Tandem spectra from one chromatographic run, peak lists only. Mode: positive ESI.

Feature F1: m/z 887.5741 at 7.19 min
887.576=999, 645.348=60, 646.353=26, 631.323=19, 229.136=15, 194.981=15, 647.352=14, 299.243=13, 300.253=13, 524.477=11, 383.225=9, 632.329=9, 659.367=8, 717.460=6

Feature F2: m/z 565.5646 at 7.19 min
282.265=999, 310.298=872, 309.313=233, 311.301=225, 327.325=222, 299.293=205, 283.267=183, 281.280=123, 565.570=65, 284.277=64, 328.329=52, 312.306=51, 300.297=35, 245.101=25

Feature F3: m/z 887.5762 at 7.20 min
887.576=999, 645.348=90, 646.351=29, 631.328=25, 383.222=22, 299.249=20, 194.986=16, 659.360=9, 647.352=9, 632.338=8, 313.263=7, 300.249=6, 285.231=6, 661.367=6

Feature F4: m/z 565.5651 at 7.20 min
282.266=999, 310.299=908, 311.301=287, 299.292=234, 283.267=209, 327.327=189, 281.280=168, 309.315=139, 300.296=61, 284.282=46, 565.564=44, 328.330=40, 312.314=18, 183.127=16

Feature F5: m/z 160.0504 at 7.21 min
130.036=999, 132.052=287, 160.049=270, 143.046=232, 117.027=145, 115.023=128, 131.041=98, 142.040=89, 144.047=66, 158.036=44

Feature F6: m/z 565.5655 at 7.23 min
310.298=999, 282.265=992, 311.302=332, 283.269=305, 299.291=271, 309.314=263, 281.279=141, 327.324=131, 284.282=61, 300.295=53, 312.308=51, 565.573=49, 328.326=47, 251.111=18

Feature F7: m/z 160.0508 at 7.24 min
130.036=999, 160.051=386, 143.045=319, 132.051=205, 115.022=154, 117.026=122, 142.037=109, 131.043=108, 133.024=42

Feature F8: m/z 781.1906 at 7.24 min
781.191=999, 357.059=187, 355.060=185, 356.060=127, 299.049=115, 360.021=80, 223.045=80, 301.047=76, 284.996=75, 358.059=72, 359.019=66, 361.016=64, 300.047=59, 371.091=51

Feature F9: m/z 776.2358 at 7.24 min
355.060=999, 299.049=409, 359.019=406, 371.092=343, 356.060=329, 223.045=256, 284.995=248, 357.059=203, 429.083=189, 341.008=153, 225.026=145, 167.031=125, 281.037=116, 430.082=96

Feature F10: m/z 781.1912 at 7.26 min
781.191=999, 357.059=244, 355.059=200, 356.062=170, 299.047=113, 361.018=105, 284.996=79, 359.019=76, 223.046=72, 358.058=58, 360.020=56, 431.080=55, 300.052=53, 430.086=49

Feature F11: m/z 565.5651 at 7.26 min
310.298=999, 282.265=966, 311.302=253, 283.268=206, 299.292=200, 327.326=195, 281.282=173, 309.315=159, 300.295=102, 328.332=58, 284.274=50, 312.307=50, 565.557=33, 547.560=14

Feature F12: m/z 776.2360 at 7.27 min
355.060=999, 299.048=518, 359.019=366, 356.062=296, 371.092=273, 284.995=262, 223.045=235, 429.081=218, 357.059=184, 360.020=143, 281.037=135, 225.024=132, 167.031=125, 300.050=110

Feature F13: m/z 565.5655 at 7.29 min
282.265=999, 310.298=866, 311.301=226, 283.268=219, 299.293=188, 309.314=174, 327.326=160, 281.281=144, 328.329=78, 300.295=59, 565.563=56, 284.279=55, 312.307=24, 190.878=19

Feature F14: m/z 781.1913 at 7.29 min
781.192=999, 357.058=293, 355.059=261, 356.058=167, 359.019=105, 223.044=102, 299.048=99, 360.017=93, 225.027=93, 284.996=91, 301.044=86, 373.087=81, 358.058=75, 300.050=74

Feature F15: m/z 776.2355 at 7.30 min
355.061=999, 299.049=513, 359.018=496, 356.060=362, 223.045=330, 429.081=277, 371.093=251, 357.058=191, 284.996=187, 297.069=158, 430.082=137, 225.024=135, 281.035=129, 300.049=124

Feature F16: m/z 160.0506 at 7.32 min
130.036=999, 160.050=331, 143.046=259, 132.052=228, 115.024=161, 131.041=161, 117.027=131, 120.026=46, 142.036=45, 103.022=45, 91.019=32, 158.034=32

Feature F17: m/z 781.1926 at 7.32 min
781.190=999, 355.061=305, 357.058=215, 299.047=214, 359.017=178, 356.060=177, 301.046=173, 223.043=155, 360.019=151, 361.019=142, 429.079=113, 300.050=105, 431.077=83, 430.084=80

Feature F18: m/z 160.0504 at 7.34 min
130.036=999, 143.045=299, 160.050=288, 132.052=220, 115.023=198, 142.038=127, 117.027=117, 131.042=65, 118.034=49, 103.020=43, 116.030=41, 120.026=35, 105.035=30

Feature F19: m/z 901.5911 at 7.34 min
901.592=999, 645.350=58, 659.365=27, 299.245=22, 631.327=21, 646.352=17, 537.488=10, 538.501=10, 647.353=10, 313.263=10

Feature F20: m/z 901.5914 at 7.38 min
901.592=999, 645.343=64, 659.365=24, 646.362=23, 194.980=17, 537.488=14, 299.247=14, 631.325=13, 617.310=13, 538.494=13, 405.130=10

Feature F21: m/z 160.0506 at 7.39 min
130.036=999, 143.046=315, 160.052=250, 115.024=200, 117.027=159, 131.043=157, 132.052=153, 116.028=85, 142.038=74, 118.033=68, 103.020=64, 120.025=57, 133.053=47, 105.038=38

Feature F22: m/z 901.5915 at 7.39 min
901.592=999, 645.349=67, 646.346=34, 659.367=27, 299.247=18, 538.487=13, 194.982=13, 300.251=12, 647.351=11, 660.360=11, 347.084=10

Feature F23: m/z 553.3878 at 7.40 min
550.627=999, 551.631=551, 299.247=353, 313.262=329, 313.167=293, 553.390=149, 537.482=97, 245.099=88, 314.268=79, 229.135=72, 326.195=68, 109.070=68, 538.489=57, 190.879=57

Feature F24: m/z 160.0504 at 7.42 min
130.036=999, 143.046=360, 160.051=326, 132.052=324, 117.027=200, 115.023=192, 131.039=99, 142.038=99, 120.026=53, 103.022=50, 118.036=38, 84.045=37, 91.019=36

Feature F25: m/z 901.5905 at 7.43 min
901.592=999, 645.346=75, 194.982=47

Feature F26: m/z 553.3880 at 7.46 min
550.626=999, 551.629=516, 299.243=128, 245.099=105, 553.389=85, 313.166=80, 229.135=71, 313.263=71, 95.052=65, 551.505=53, 327.197=53, 551.354=53, 326.195=49, 314.179=47

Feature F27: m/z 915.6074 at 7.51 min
915.608=999, 645.345=71, 673.378=22, 646.350=18, 327.278=15, 299.245=15, 552.505=13, 674.392=12, 912.463=9, 647.350=9

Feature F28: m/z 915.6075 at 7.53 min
915.607=999, 645.350=57, 673.381=27, 646.347=23, 552.497=14, 299.244=11, 674.376=9, 300.248=9, 328.281=8, 327.279=8, 145.022=6, 347.086=6, 551.501=5

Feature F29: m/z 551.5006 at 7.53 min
551.500=999, 229.135=430, 326.193=353, 85.066=272, 123.010=230, 298.335=225, 70.027=223, 200.121=223, 95.052=207, 123.089=205, 549.452=191, 109.069=184, 244.113=177, 283.251=174

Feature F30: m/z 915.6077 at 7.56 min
915.605=999, 645.346=87, 673.373=34, 646.351=29, 299.247=19, 328.282=18

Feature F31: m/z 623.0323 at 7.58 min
540.004=999, 623.031=823, 477.985=386, 558.015=366, 393.963=267, 475.990=237, 455.983=204, 413.969=154, 415.967=149, 331.942=133, 351.952=99, 541.007=88, 289.929=68, 457.980=63

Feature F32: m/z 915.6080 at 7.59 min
915.604=999, 673.377=52, 631.332=42, 645.372=33, 645.340=32, 194.978=29, 552.510=29, 283.250=27, 857.215=25, 744.538=24, 743.528=23, 646.348=22, 145.025=19, 855.200=18

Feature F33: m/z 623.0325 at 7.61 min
540.004=999, 623.032=779, 477.984=376, 558.015=331, 393.962=218, 455.983=211, 475.989=200, 413.970=160, 415.967=129, 331.944=115, 541.007=99, 351.952=83, 289.931=79, 457.978=73

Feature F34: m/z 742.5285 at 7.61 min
283.249=999, 742.527=477, 311.281=309, 255.216=290, 340.312=284, 284.253=188, 312.280=182, 194.982=168, 380.310=115, 368.344=84, 618.550=75, 256.218=70, 551.501=58, 341.314=50

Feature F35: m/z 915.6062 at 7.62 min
915.607=999, 645.344=58, 855.211=37, 673.381=31, 856.210=29, 552.500=22, 194.980=21, 857.214=20, 299.243=17, 631.334=17, 744.529=16, 743.548=15, 742.522=13, 575.316=12

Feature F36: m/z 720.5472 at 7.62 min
283.249=999, 255.217=260, 311.281=253, 284.252=235, 194.980=165, 720.547=153, 256.220=70, 312.286=69, 497.273=48, 718.479=26, 717.427=25, 257.223=24, 523.479=23, 551.503=22

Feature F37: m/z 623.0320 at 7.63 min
540.004=999, 623.031=750, 477.985=395, 558.015=349, 393.963=272, 475.989=221, 455.983=186, 331.943=153, 415.965=140, 413.969=140, 351.951=96, 541.006=95, 289.929=62, 395.958=61

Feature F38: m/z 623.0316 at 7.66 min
540.004=999, 623.033=840, 477.985=378, 558.014=322, 393.963=262, 475.990=239, 455.984=206, 413.971=146, 415.967=135, 331.942=127, 541.007=94, 351.949=80, 289.930=65, 457.979=61

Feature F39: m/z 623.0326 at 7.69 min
540.004=999, 623.031=751, 477.985=441, 558.016=344, 393.964=246, 475.990=231, 455.982=227, 415.965=152, 413.970=140, 331.943=123, 351.949=105, 289.929=84, 541.007=74, 457.980=62

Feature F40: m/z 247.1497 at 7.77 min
124.058=999, 148.060=207, 165.088=109, 107.029=82, 120.051=66, 83.024=41, 125.061=41, 189.089=29, 154.047=16, 149.062=15

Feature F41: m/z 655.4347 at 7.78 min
460.290=999, 655.436=895, 461.292=361, 445.266=287, 244.115=193, 283.252=150, 446.268=123, 311.282=95, 462.295=92, 478.299=68, 297.264=65, 443.287=62, 213.143=56, 417.233=53

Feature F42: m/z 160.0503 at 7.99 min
130.036=999, 160.049=314, 117.026=281, 143.046=241, 132.052=211, 115.021=182, 131.038=95, 120.022=53

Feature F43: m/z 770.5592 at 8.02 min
283.249=999, 311.284=944, 770.559=642, 368.343=440, 340.311=418, 284.253=200, 312.285=173, 194.982=159, 408.336=109, 380.307=98, 646.577=90, 341.310=82, 369.351=77, 768.485=61

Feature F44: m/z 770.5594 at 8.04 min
311.283=999, 283.249=963, 770.562=637, 340.311=460, 312.287=317, 368.343=285, 194.982=188, 284.256=123, 380.311=122, 369.348=113, 646.575=104, 408.342=96, 341.310=88, 767.485=51

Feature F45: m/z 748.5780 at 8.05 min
311.281=999, 283.249=954, 312.284=376, 194.981=216, 748.581=213, 284.255=139, 198.955=94, 226.934=76, 709.380=73, 551.499=69, 745.503=61, 746.498=49, 577.515=43

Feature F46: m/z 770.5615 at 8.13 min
311.282=999, 283.248=862, 770.558=711, 340.311=332, 368.342=233, 284.250=225, 194.982=166, 312.287=145, 198.952=128, 380.300=114, 646.576=112, 369.338=90, 226.933=79, 767.487=78

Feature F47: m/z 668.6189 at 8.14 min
311.282=999, 283.249=817, 312.286=313, 668.615=265, 284.250=217, 158.937=96, 376.214=82, 184.867=52

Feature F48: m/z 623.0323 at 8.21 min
540.005=999, 623.032=952, 477.985=386, 558.016=297, 393.961=230, 455.984=195, 475.986=161, 413.969=150, 331.943=136, 415.968=114, 541.005=87, 351.949=80, 289.932=68, 457.977=56

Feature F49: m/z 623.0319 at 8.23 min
540.005=999, 623.034=943, 477.985=391, 558.013=359, 475.989=268, 393.963=244, 455.981=228, 415.967=165, 413.970=161, 541.008=154, 331.943=146, 351.950=102, 289.926=97, 395.958=65

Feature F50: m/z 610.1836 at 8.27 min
355.060=999, 356.061=456, 239.078=382, 299.051=351, 284.995=337, 418.990=216, 221.064=210, 167.030=171, 300.048=136, 73.010=126, 400.978=123, 285.993=115, 241.076=111, 240.077=105

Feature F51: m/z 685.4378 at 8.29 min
685.437=999, 311.287=5

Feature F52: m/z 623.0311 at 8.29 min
540.003=999, 623.032=799, 558.016=366, 477.984=351, 393.962=299, 455.982=200, 413.970=190, 475.989=188, 415.967=171, 331.942=87, 541.007=77, 351.949=70, 290.916=60, 457.977=57

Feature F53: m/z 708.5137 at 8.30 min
551.327=999, 607.391=805, 495.263=797, 663.453=570, 552.331=399, 608.395=280, 664.457=273, 496.268=246, 439.199=204, 553.333=81, 609.399=79, 497.263=78, 665.461=59, 440.203=56

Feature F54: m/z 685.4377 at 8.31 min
685.437=999

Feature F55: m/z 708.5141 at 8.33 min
551.326=999, 495.262=893, 607.391=643, 663.452=549, 552.329=366, 608.394=330, 496.267=309, 664.456=233, 439.197=132, 665.467=81, 553.338=74, 497.270=58, 609.398=48, 440.204=37

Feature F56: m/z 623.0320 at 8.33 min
540.004=999, 623.030=775, 477.984=388, 558.013=300, 475.989=242, 393.963=239, 455.981=184, 413.970=135, 415.966=115, 289.931=76, 457.978=66, 541.001=64, 395.958=62, 287.930=57

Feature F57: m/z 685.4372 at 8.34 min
685.437=999

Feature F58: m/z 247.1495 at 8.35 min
124.057=999, 148.061=263, 107.029=122, 165.089=87, 125.058=57, 189.092=38, 149.063=33, 120.048=29, 65.996=28, 83.022=21, 154.049=21

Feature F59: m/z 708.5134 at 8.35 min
607.390=999, 551.326=989, 495.262=894, 663.455=627, 608.392=440, 552.330=405, 664.455=291, 496.269=288, 439.199=160, 665.462=105, 609.396=103, 553.332=98, 440.199=44, 497.270=43

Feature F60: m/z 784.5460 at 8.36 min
124.057=999, 122.066=897, 105.037=779, 663.454=714, 607.390=636, 495.262=489, 551.326=489, 664.458=317, 552.330=233, 608.394=225, 496.266=209, 665.458=149, 123.069=142, 106.041=119

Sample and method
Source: Staphylococcus sp.
Instrument: impact HD
Study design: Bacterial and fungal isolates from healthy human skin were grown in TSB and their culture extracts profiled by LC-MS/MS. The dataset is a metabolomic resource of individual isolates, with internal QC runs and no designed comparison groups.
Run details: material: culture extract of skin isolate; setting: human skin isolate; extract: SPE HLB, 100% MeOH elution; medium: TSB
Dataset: Human Skin Microbiome Isolates
Tags: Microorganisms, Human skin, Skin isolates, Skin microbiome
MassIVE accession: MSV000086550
